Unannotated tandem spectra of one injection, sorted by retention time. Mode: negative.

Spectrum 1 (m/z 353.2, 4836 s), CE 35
173.1 [1]
223.2 [1]
225.2 [3]
257.4 [2]
259.3 [12]
283.2 [3]
285.3 [1]
295.3 [2]
307.2 [9]
309.2 [12]
311.0 [2]
317.7 [2]
333.5 [3]
335.3 [100]
336.8 [6]
337.5 [22]
338.2 [1]
347.9 [2]

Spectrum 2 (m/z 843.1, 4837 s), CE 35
258.7 [40]
339.4 [19]
431.3 [12]
487.1 [24]
499.7 [63]
518.6 [17]
641.7 [15]
665.3 [25]
721.5 [27]
759.8 [100]
781.1 [69]
799.2 [69]
806.5 [33]
824.3 [31]

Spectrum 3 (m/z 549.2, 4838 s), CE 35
204.8 [4]
293.3 [7]
404.1 [10]
455.5 [14]
466.9 [10]
487.2 [18]
503.1 [100]
505.1 [49]
531.6 [40]

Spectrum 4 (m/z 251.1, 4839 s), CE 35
88.8 [18]
101.1 [10]
113.0 [49]
118.9 [12]
124.7 [14]
136.9 [11]
143.1 [15]
160.9 [20]
178.1 [14]
179.0 [38]
183.0 [10]
190.9 [17]
195.1 [36]
207.3 [59]
209.3 [56]
223.1 [41]
233.1 [65]
251.2 [100]

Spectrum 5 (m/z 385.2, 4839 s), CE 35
145.1 [7]
177.1 [2]
212.9 [2]
279.4 [3]
291.3 [5]
295.3 [4]
305.2 [42]
310.9 [3]
313.4 [1]
323.3 [14]
327.1 [2]
339.2 [13]
341.2 [5]
341.9 [1]
350.3 [2]
366.1 [2]
367.2 [100]
368.4 [4]

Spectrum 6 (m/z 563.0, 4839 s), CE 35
171.9 [6]
186.9 [9]
310.2 [4]
321.2 [4]
346.0 [5]
367.2 [10]
458.6 [5]
472.5 [12]
481.2 [5]
494.8 [2]
502.2 [100]
503.4 [16]
508.8 [2]
516.4 [11]
517.1 [4]
518.0 [8]
527.5 [2]
545.6 [10]

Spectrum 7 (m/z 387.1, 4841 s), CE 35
179.2 [10]
271.3 [6]
296.4 [12]
297.2 [5]
306.3 [16]
307.2 [10]
315.4 [6]
322.5 [6]
324.3 [15]
325.5 [6]
327.4 [8]
341.1 [100]
343.4 [6]
350.6 [7]
351.4 [12]
368.3 [61]
369.2 [96]
371.2 [12]

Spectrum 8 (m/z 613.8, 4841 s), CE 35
197.0 [32]
325.3 [14]
354.4 [24]
377.1 [42]
397.5 [56]
431.4 [27]
452.4 [83]
478.4 [14]
508.4 [19]
545.7 [41]
552.3 [33]
556.1 [18]
560.7 [18]
568.0 [26]
570.2 [55]
577.5 [24]
595.8 [100]
596.6 [55]

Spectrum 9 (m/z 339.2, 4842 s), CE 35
170.1 [2]
183.1 [37]
184.0 [7]
197.0 [4]
197.9 [3]
225.1 [2]
235.2 [2]
239.3 [2]
267.3 [2]
271.5 [3]
276.3 [2]
277.1 [5]
279.3 [4]
293.0 [6]
295.3 [10]
297.2 [2]
321.3 [100]
323.2 [18]

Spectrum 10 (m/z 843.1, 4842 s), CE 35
489.1 [15]
530.2 [24]
605.4 [41]
608.5 [58]
610.5 [30]
624.3 [49]
680.7 [37]
697.5 [17]
706.1 [100]
707.5 [94]
736.4 [62]
757.1 [41]
796.0 [49]
806.5 [22]
813.4 [64]
823.9 [56]

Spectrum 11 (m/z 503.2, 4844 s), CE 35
161.1 [57]
179.1 [98]
185.9 [17]
221.0 [33]
277.4 [15]
281.0 [15]
291.1 [12]
323.1 [100]
330.4 [25]
341.1 [62]
387.5 [14]
397.1 [14]
413.4 [18]
440.7 [17]
457.0 [74]
458.6 [31]
459.2 [24]
485.4 [23]

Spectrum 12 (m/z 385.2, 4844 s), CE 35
145.0 [7]
235.3 [2]
273.4 [3]
295.4 [9]
305.3 [32]
311.2 [2]
322.5 [3]
323.2 [16]
325.3 [8]
326.9 [2]
339.2 [4]
341.3 [9]
343.4 [2]
349.5 [5]
351.3 [2]
357.1 [2]
367.3 [100]
369.2 [2]

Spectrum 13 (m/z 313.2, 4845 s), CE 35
183.1 [4]
184.0 [5]
185.1 [5]
195.0 [6]
197.2 [5]
249.2 [4]
251.4 [24]
253.3 [25]
255.5 [4]
265.1 [4]
267.3 [17]
268.4 [5]
269.3 [43]
271.0 [4]
285.6 [5]
293.3 [10]
295.3 [100]
297.1 [19]

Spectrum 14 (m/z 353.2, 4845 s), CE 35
183.1 [7]
199.0 [3]
255.2 [2]
259.3 [13]
262.7 [3]
271.1 [3]
277.2 [2]
291.3 [2]
305.3 [2]
307.1 [11]
309.3 [10]
311.1 [3]
321.1 [2]
325.5 [2]
335.3 [100]
336.4 [6]
337.3 [13]
338.4 [7]

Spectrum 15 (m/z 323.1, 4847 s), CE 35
100.9 [21]
112.9 [27]
119.0 [8]
125.0 [10]
131.0 [8]
143.0 [21]
161.0 [100]
167.0 [6]
179.0 [14]
203.1 [13]
221.0 [14]
233.0 [71]
235.0 [5]
263.0 [6]
275.1 [8]
279.4 [6]
293.1 [6]
305.2 [42]

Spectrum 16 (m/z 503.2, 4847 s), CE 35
161.0 [80]
179.0 [33]
221.1 [17]
235.1 [13]
245.0 [9]
250.7 [16]
262.9 [25]
323.2 [100]
341.3 [85]
344.2 [11]
407.3 [14]
430.5 [12]
433.2 [13]
437.0 [9]
456.7 [15]
457.4 [33]
458.4 [28]
478.0 [10]

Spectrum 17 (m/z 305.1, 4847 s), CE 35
96.9 [10]
113.0 [34]
125.0 [30]
126.9 [13]
137.0 [12]
139.0 [10]
143.0 [100]
160.9 [35]
169.1 [16]
181.1 [10]
197.1 [16]
215.1 [65]
221.2 [11]
245.3 [25]
261.4 [46]
274.8 [15]
286.3 [34]
287.2 [73]

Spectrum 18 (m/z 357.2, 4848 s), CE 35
185.1 [1]
187.1 [1]
229.2 [1]
243.1 [1]
255.4 [1]
261.2 [1]
265.0 [1]
271.2 [3]
273.3 [1]
285.3 [4]
297.2 [10]
301.5 [2]
313.3 [3]
321.1 [3]
323.2 [8]
339.3 [100]
340.4 [2]
341.4 [13]

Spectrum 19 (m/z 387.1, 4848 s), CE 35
179.1 [12]
296.2 [7]
301.2 [5]
306.3 [28]
325.1 [7]
333.6 [6]
339.6 [9]
340.5 [17]
341.2 [100]
343.1 [7]
345.1 [5]
351.3 [7]
367.3 [12]
368.3 [46]
369.3 [45]
370.3 [5]
371.4 [8]
373.2 [10]

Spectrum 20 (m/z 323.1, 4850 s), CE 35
101.0 [20]
112.9 [47]
118.9 [5]
124.8 [9]
131.0 [7]
143.0 [26]
161.0 [100]
179.0 [23]
203.0 [16]
221.1 [13]
233.0 [91]
235.1 [6]
263.1 [6]
275.2 [9]
277.2 [4]
279.2 [10]
293.1 [4]
305.1 [62]

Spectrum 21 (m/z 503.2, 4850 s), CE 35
161.0 [100]
179.0 [92]
221.1 [49]
263.1 [42]
323.2 [76]
341.2 [48]
343.4 [25]
412.4 [19]
413.4 [43]
419.2 [42]
443.2 [67]
445.1 [21]
457.0 [44]
457.9 [63]
459.0 [39]
484.7 [69]
485.6 [22]
486.2 [25]

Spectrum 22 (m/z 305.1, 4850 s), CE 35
113.0 [24]
125.0 [39]
127.0 [38]
140.7 [14]
143.0 [99]
147.1 [13]
161.0 [30]
167.1 [13]
179.0 [41]
184.9 [16]
197.2 [17]
215.0 [23]
226.9 [16]
261.3 [38]
277.3 [22]
286.6 [77]
287.3 [100]
289.3 [17]

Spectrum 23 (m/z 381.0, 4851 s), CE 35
119.1 [33]
160.5 [20]
168.8 [46]
237.3 [16]
271.0 [24]
306.6 [11]
311.2 [18]
313.3 [13]
319.1 [43]
335.0 [13]
337.3 [41]
339.3 [27]
341.3 [22]
360.9 [12]
363.3 [100]
364.0 [12]
365.3 [13]
381.0 [38]

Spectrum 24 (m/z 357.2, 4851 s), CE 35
215.0 [2]
241.0 [2]
243.3 [3]
257.3 [2]
269.3 [2]
271.2 [2]
285.4 [3]
293.0 [3]
295.3 [2]
297.2 [9]
299.3 [2]
311.3 [4]
313.4 [6]
315.3 [2]
323.3 [20]
325.5 [3]
339.3 [100]
341.4 [16]

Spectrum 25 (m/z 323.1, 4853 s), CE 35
100.9 [19]
112.9 [21]
119.1 [9]
125.1 [7]
143.0 [23]
161.0 [100]
167.0 [4]
178.9 [12]
203.1 [11]
221.1 [21]
233.0 [66]
235.1 [9]
251.1 [5]
275.2 [8]
277.0 [4]
279.3 [4]
293.1 [4]
305.1 [50]

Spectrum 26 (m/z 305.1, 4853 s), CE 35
96.9 [12]
112.9 [25]
124.9 [20]
127.0 [20]
139.1 [8]
142.9 [83]
179.0 [10]
184.9 [11]
209.2 [22]
215.0 [29]
243.2 [16]
245.1 [14]
259.2 [13]
261.1 [15]
263.1 [8]
275.1 [18]
286.4 [32]
287.3 [100]

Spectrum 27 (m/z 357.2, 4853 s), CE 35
212.9 [2]
215.0 [3]
243.0 [2]
255.3 [2]
257.3 [3]
263.5 [2]
285.2 [3]
295.4 [4]
297.3 [13]
301.4 [1]
311.2 [1]
313.1 [2]
315.4 [2]
321.2 [3]
323.3 [9]
339.3 [100]
340.3 [1]
341.2 [10]

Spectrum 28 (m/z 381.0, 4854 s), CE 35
218.8 [29]
231.1 [53]
233.0 [17]
239.0 [20]
268.2 [16]
271.3 [24]
309.5 [17]
313.0 [33]
315.3 [22]
325.3 [22]
335.4 [37]
336.3 [15]
337.3 [62]
345.3 [65]
351.0 [15]
353.1 [23]
362.2 [29]
363.1 [100]

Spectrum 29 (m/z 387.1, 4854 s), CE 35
145.6 [4]
146.9 [6]
179.1 [3]
272.4 [4]
306.4 [20]
307.3 [7]
323.0 [7]
324.3 [6]
325.4 [5]
327.2 [5]
341.2 [100]
342.3 [10]
346.1 [5]
350.8 [7]
352.2 [5]
355.4 [8]
368.2 [26]
369.3 [53]

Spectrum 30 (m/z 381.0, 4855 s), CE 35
119.0 [18]
169.0 [13]
237.0 [15]
293.2 [10]
297.1 [12]
305.9 [20]
312.3 [14]
313.0 [13]
319.5 [12]
323.7 [10]
333.2 [18]
335.1 [18]
337.3 [62]
345.1 [15]
354.4 [12]
363.1 [100]
364.1 [12]
366.3 [12]

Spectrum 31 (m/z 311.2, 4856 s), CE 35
169.9 [5]
183.1 [100]
184.1 [16]
197.0 [14]
198.0 [2]
211.5 [3]
225.2 [4]
226.1 [3]
239.4 [5]
247.3 [5]
249.2 [9]
253.2 [3]
267.2 [26]
268.3 [2]
283.4 [6]
293.3 [54]
295.1 [3]
311.2 [19]

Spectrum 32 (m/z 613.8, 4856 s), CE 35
247.0 [34]
271.3 [52]
292.2 [26]
301.3 [45]
309.4 [29]
375.4 [30]
409.2 [32]
449.1 [31]
478.0 [62]
508.4 [42]
510.1 [33]
525.6 [32]
558.1 [37]
565.3 [32]
568.4 [56]
583.6 [91]
595.3 [94]
596.5 [100]

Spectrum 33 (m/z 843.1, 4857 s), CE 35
347.1 [15]
417.4 [70]
581.1 [83]
593.0 [26]
780.8 [61]
824.3 [100]
825.7 [23]
827.4 [16]

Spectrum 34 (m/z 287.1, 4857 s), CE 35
101.0 [16]
112.9 [11]
125.0 [72]
143.1 [20]
149.1 [8]
157.1 [8]
161.0 [20]
167.1 [14]
179.1 [30]
191.2 [16]
207.2 [6]
227.0 [13]
240.9 [6]
242.9 [24]
259.2 [10]
268.2 [7]
269.2 [100]
270.4 [14]

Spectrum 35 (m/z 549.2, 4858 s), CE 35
181.0 [2]
324.8 [1]
341.1 [2]
383.2 [3]
403.7 [2]
419.6 [3]
431.2 [2]
477.9 [3]
478.9 [1]
503.2 [100]
505.3 [4]
511.3 [1]
528.3 [2]
531.3 [9]

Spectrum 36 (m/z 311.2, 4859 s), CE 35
183.0 [100]
184.0 [18]
197.1 [10]
198.0 [5]
211.5 [4]
225.2 [6]
226.1 [4]
239.4 [5]
240.1 [4]
249.3 [21]
254.2 [3]
266.7 [3]
267.3 [28]
281.0 [3]
283.3 [3]
292.6 [3]
293.3 [69]
311.3 [11]

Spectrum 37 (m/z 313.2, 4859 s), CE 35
184.9 [21]
191.3 [5]
195.1 [6]
197.3 [8]
199.1 [6]
213.4 [11]
214.1 [6]
239.4 [4]
251.2 [59]
253.4 [16]
255.4 [12]
267.2 [99]
269.1 [59]
269.7 [12]
293.6 [6]
295.2 [100]
297.2 [11]
298.2 [5]

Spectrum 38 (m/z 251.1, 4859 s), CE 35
88.9 [19]
96.9 [17]
109.1 [13]
112.9 [36]
127.1 [15]
143.0 [22]
144.8 [9]
161.0 [56]
169.0 [27]
179.1 [19]
189.1 [8]
207.1 [84]
208.0 [9]
209.1 [85]
223.2 [13]
233.3 [62]
235.2 [14]
251.2 [100]

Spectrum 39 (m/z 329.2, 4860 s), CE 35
235.1 [2]
251.4 [2]
263.2 [1]
268.1 [1]
269.4 [1]
285.3 [5]
287.1 [4]
313.3 [100]
316.1 [2]

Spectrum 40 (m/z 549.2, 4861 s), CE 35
162.8 [5]
186.2 [6]
321.0 [3]
339.4 [7]
340.4 [3]
412.8 [3]
418.0 [4]
435.0 [4]
439.3 [3]
465.9 [2]
469.1 [5]
471.2 [2]
486.4 [7]
503.3 [100]
506.4 [5]
530.2 [2]
531.1 [16]
531.8 [6]

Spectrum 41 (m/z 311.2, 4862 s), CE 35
167.3 [3]
170.0 [9]
171.0 [4]
183.0 [100]
184.0 [15]
197.1 [16]
198.0 [5]
211.2 [7]
239.4 [3]
247.1 [7]
249.2 [16]
254.1 [4]
265.3 [12]
267.2 [17]
268.3 [3]
293.2 [72]
294.1 [4]
311.2 [27]

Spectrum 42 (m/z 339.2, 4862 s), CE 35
169.9 [2]
183.0 [44]
184.0 [8]
197.1 [6]
225.2 [3]
265.5 [2]
271.2 [2]
277.2 [3]
279.1 [5]
281.2 [2]
291.2 [2]
293.2 [8]
295.4 [14]
311.4 [2]
321.3 [100]
321.9 [3]
323.1 [14]
323.9 [2]

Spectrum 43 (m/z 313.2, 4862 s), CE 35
142.9 [3]
168.2 [5]
183.8 [5]
184.9 [4]
186.0 [6]
197.3 [18]
249.3 [5]
251.3 [23]
253.1 [13]
266.6 [3]
267.3 [100]
269.3 [56]
277.1 [4]
281.2 [4]
283.5 [3]
295.2 [85]
295.9 [3]
297.3 [11]

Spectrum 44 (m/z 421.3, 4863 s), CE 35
151.0 [14]
313.4 [10]
323.2 [6]
325.4 [51]
329.6 [6]
339.4 [19]
343.5 [10]
353.2 [18]
355.4 [8]
357.3 [45]
375.0 [11]
375.9 [7]
377.2 [9]
386.4 [9]
393.3 [7]
402.4 [15]
403.4 [100]
404.2 [10]

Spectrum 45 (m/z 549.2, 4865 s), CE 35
263.1 [1]
297.4 [1]
324.5 [3]
363.2 [2]
383.4 [5]
402.3 [2]
476.7 [2]
487.3 [2]
491.6 [2]
495.3 [2]
503.3 [100]
505.1 [1]
509.4 [6]
511.3 [1]
512.4 [2]
531.3 [5]
535.3 [2]

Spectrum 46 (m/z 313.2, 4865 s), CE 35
183.1 [5]
184.9 [10]
197.2 [9]
199.2 [10]
225.2 [4]
239.0 [4]
241.3 [8]
249.4 [4]
251.4 [50]
253.2 [18]
267.3 [100]
269.3 [51]
277.2 [10]
285.4 [4]
294.2 [7]
295.3 [92]
297.3 [5]
298.3 [8]

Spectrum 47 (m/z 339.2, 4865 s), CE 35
158.9 [1]
183.0 [37]
184.0 [6]
197.0 [5]
211.1 [2]
226.2 [2]
227.2 [1]
275.1 [3]
277.2 [1]
279.0 [5]
281.4 [2]
291.4 [1]
293.2 [5]
295.3 [12]
297.2 [1]
321.2 [100]
323.3 [22]
339.5 [6]

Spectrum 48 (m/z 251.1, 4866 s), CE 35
87.0 [10]
88.8 [18]
101.0 [8]
111.1 [8]
160.8 [8]
165.0 [6]
168.9 [12]
173.1 [5]
179.1 [11]
183.0 [22]
207.1 [34]
208.2 [21]
209.1 [62]
222.6 [10]
223.2 [19]
224.2 [10]
233.1 [58]
251.2 [100]

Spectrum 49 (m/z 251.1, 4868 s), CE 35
88.8 [7]
95.0 [6]
119.1 [5]
124.3 [8]
161.1 [19]
171.1 [10]
174.0 [6]
179.0 [34]
189.1 [5]
191.2 [16]
192.8 [4]
195.3 [13]
205.2 [10]
207.2 [52]
209.0 [30]
223.2 [30]
233.1 [44]
251.1 [100]

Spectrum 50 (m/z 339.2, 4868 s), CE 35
132.9 [2]
182.9 [26]
183.9 [5]
197.1 [6]
198.1 [3]
225.1 [2]
239.1 [2]
249.2 [2]
275.5 [5]
277.3 [3]
293.2 [4]
295.4 [8]
303.3 [3]
311.0 [3]
321.2 [100]
322.4 [4]
323.3 [16]
339.5 [3]

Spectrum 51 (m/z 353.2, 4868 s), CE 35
129.0 [1]
161.3 [1]
173.1 [2]
191.1 [4]
259.3 [20]
273.4 [2]
277.4 [2]
281.5 [1]
293.1 [1]
305.7 [1]
307.1 [3]
309.2 [6]
317.2 [2]
319.4 [2]
335.2 [100]
336.4 [2]
337.3 [10]
349.4 [2]

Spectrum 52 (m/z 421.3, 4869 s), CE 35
259.3 [26]
301.3 [12]
316.0 [17]
325.4 [90]
327.3 [17]
329.3 [19]
330.9 [20]
339.4 [28]
343.4 [23]
355.3 [15]
357.3 [100]
374.9 [38]
377.3 [28]
378.3 [16]
381.4 [13]
393.3 [12]
403.2 [57]
404.3 [29]

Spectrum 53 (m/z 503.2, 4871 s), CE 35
161.1 [26]
178.9 [42]
221.0 [39]
224.0 [15]
238.5 [9]
263.0 [28]
281.0 [9]
299.9 [15]
323.2 [100]
333.1 [12]
341.2 [27]
431.6 [12]
440.6 [19]
457.3 [23]
459.3 [39]
482.1 [13]
484.5 [25]
485.5 [33]

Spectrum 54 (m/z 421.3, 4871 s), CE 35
159.3 [13]
241.1 [81]
243.1 [8]
251.2 [22]
257.5 [11]
283.3 [8]
285.1 [8]
325.4 [25]
333.4 [19]
339.3 [14]
341.1 [15]
347.3 [11]
353.3 [18]
357.4 [100]
375.1 [98]
377.3 [10]
403.2 [77]
405.4 [32]

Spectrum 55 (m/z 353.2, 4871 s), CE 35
209.0 [3]
211.4 [2]
215.1 [2]
223.3 [2]
241.2 [3]
259.2 [7]
272.3 [3]
277.4 [3]
285.3 [3]
291.4 [2]
306.4 [2]
307.1 [8]
309.2 [4]
325.2 [4]
335.2 [100]
336.2 [2]
337.3 [21]
338.3 [2]

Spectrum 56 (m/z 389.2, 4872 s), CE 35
159.0 [12]
171.2 [36]
173.0 [31]
187.1 [11]
190.9 [14]
205.1 [51]
217.1 [12]
229.2 [13]
275.3 [24]
305.1 [10]
342.8 [29]
345.3 [12]
353.4 [13]
357.2 [55]
370.8 [40]
371.4 [100]
372.4 [24]
373.2 [12]

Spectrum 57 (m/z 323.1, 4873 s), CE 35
101.0 [14]
112.9 [28]
118.9 [5]
125.0 [5]
143.0 [25]
155.0 [4]
161.0 [100]
167.1 [5]
179.0 [18]
203.1 [7]
221.1 [13]
233.1 [70]
235.2 [7]
263.1 [5]
275.1 [6]
279.4 [5]
293.1 [5]
305.1 [51]

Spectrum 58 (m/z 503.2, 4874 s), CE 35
161.1 [48]
179.1 [52]
221.2 [26]
277.4 [29]
280.8 [14]
323.1 [100]
341.1 [38]
385.5 [14]
430.0 [19]
440.5 [32]
442.2 [17]
457.0 [49]
459.2 [22]
465.2 [17]
473.6 [14]
483.3 [17]
484.3 [35]
485.3 [16]

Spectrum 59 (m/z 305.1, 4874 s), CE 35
96.9 [15]
112.9 [24]
124.9 [40]
127.0 [14]
143.0 [78]
155.0 [14]
158.8 [27]
161.1 [39]
167.1 [17]
196.9 [13]
215.1 [37]
245.2 [25]
257.1 [17]
261.0 [46]
275.1 [45]
285.8 [33]
286.5 [44]
287.3 [100]

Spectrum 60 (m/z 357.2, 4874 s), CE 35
187.2 [2]
229.2 [2]
241.2 [3]
243.2 [2]
263.1 [2]
269.1 [1]
271.3 [3]
285.2 [5]
295.1 [4]
297.5 [5]
299.3 [4]
311.1 [3]
313.5 [1]
323.3 [15]
327.3 [1]
339.2 [100]
341.3 [12]
342.1 [3]

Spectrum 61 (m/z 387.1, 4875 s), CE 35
179.0 [10]
255.4 [5]
282.5 [7]
295.1 [5]
300.2 [9]
306.2 [5]
341.1 [100]
342.6 [6]
350.5 [8]
351.4 [8]
352.1 [8]
353.4 [7]
359.1 [9]
368.5 [22]
369.3 [54]
370.3 [6]
371.4 [6]
372.4 [5]

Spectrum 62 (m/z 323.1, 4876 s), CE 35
100.9 [24]
112.9 [36]
119.0 [5]
125.0 [7]
131.0 [4]
143.0 [24]
161.0 [100]
167.0 [6]
179.0 [17]
203.1 [12]
215.0 [5]
221.0 [16]
233.1 [77]
235.0 [13]
263.3 [4]
275.1 [6]
293.0 [6]
305.2 [60]

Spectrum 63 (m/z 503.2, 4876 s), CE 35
161.0 [24]
179.0 [27]
221.0 [12]
262.8 [15]
280.3 [9]
281.0 [7]
323.2 [100]
341.3 [46]
368.7 [9]
369.8 [6]
411.5 [7]
413.0 [13]
457.1 [15]
458.9 [18]
459.8 [11]
471.2 [7]
484.3 [56]
485.5 [15]

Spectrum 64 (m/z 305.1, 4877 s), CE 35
112.9 [34]
125.1 [19]
126.9 [12]
143.0 [100]
154.9 [12]
161.1 [40]
179.0 [27]
197.2 [29]
215.1 [46]
221.0 [17]
229.1 [18]
232.9 [14]
245.2 [31]
260.7 [15]
261.3 [18]
269.0 [12]
286.3 [38]
287.2 [84]

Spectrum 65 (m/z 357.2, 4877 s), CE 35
228.9 [3]
237.3 [2]
243.2 [3]
245.0 [1]
257.1 [3]
263.2 [3]
269.0 [1]
271.1 [3]
285.2 [4]
297.4 [4]
299.2 [3]
310.3 [2]
311.2 [2]
313.3 [7]
321.3 [3]
323.3 [9]
339.3 [100]
341.3 [15]

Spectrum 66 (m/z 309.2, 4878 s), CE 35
113.0 [2]
165.1 [1]
176.9 [1]
239.2 [2]
247.3 [100]
249.2 [2]
263.1 [2]
265.3 [6]
269.2 [1]
273.3 [3]
291.3 [68]

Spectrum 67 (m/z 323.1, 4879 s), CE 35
100.9 [20]
112.9 [30]
125.0 [5]
131.0 [4]
143.0 [22]
155.1 [5]
161.0 [100]
179.0 [14]
196.9 [4]
203.1 [16]
221.0 [16]
233.1 [79]
235.0 [7]
245.2 [4]
275.1 [4]
279.2 [7]
293.2 [5]
305.2 [45]

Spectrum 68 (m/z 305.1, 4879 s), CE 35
101.0 [27]
112.9 [32]
124.9 [49]
127.1 [24]
128.8 [14]
143.0 [59]
160.9 [44]
167.1 [27]
178.8 [17]
187.1 [16]
231.0 [15]
233.2 [27]
237.2 [17]
261.2 [44]
263.4 [25]
275.0 [27]
286.5 [23]
287.2 [100]

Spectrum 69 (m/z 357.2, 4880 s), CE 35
201.2 [1]
218.0 [2]
227.2 [1]
229.2 [3]
243.3 [2]
255.0 [3]
271.2 [3]
285.2 [3]
287.4 [1]
297.4 [3]
311.3 [1]
313.2 [4]
315.0 [2]
321.4 [3]
323.3 [13]
330.2 [1]
339.3 [100]
341.3 [15]

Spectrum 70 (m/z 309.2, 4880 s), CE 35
125.1 [1]
177.3 [5]
225.3 [1]
237.2 [1]
241.2 [1]
247.2 [100]
263.0 [3]
265.2 [8]
273.3 [2]
291.3 [48]

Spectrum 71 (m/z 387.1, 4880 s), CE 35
189.3 [4]
273.3 [3]
285.0 [7]
297.5 [5]
299.2 [3]
303.3 [5]
314.5 [3]
323.2 [8]
327.9 [4]
341.0 [100]
342.7 [9]
343.4 [11]
351.3 [16]
353.5 [4]
358.8 [7]
368.1 [12]
369.3 [57]
371.5 [7]

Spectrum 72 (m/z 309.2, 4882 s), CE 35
139.0 [2]
177.2 [2]
247.3 [100]
265.3 [7]
273.2 [2]
291.3 [52]

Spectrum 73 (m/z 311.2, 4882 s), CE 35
170.0 [5]
183.0 [100]
184.1 [20]
197.1 [8]
198.0 [7]
198.9 [3]
211.1 [4]
212.0 [2]
239.3 [5]
247.2 [9]
248.2 [21]
249.3 [15]
265.2 [10]
267.3 [30]
269.2 [2]
292.3 [15]
293.2 [62]
311.3 [13]

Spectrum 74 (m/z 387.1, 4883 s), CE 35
179.3 [4]
306.6 [14]
307.3 [5]
317.2 [6]
322.9 [5]
325.4 [9]
327.3 [16]
340.6 [7]
341.2 [100]
342.7 [4]
343.3 [7]
345.0 [5]
351.2 [10]
356.8 [5]
359.2 [5]
368.8 [18]
369.4 [55]
371.4 [12]

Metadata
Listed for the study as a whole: food metagenome, blank sample
Instrument: LTQ-FT (Thermo Fisher Scientific)
Sample: food: Honey; organism: food metagenome
Title: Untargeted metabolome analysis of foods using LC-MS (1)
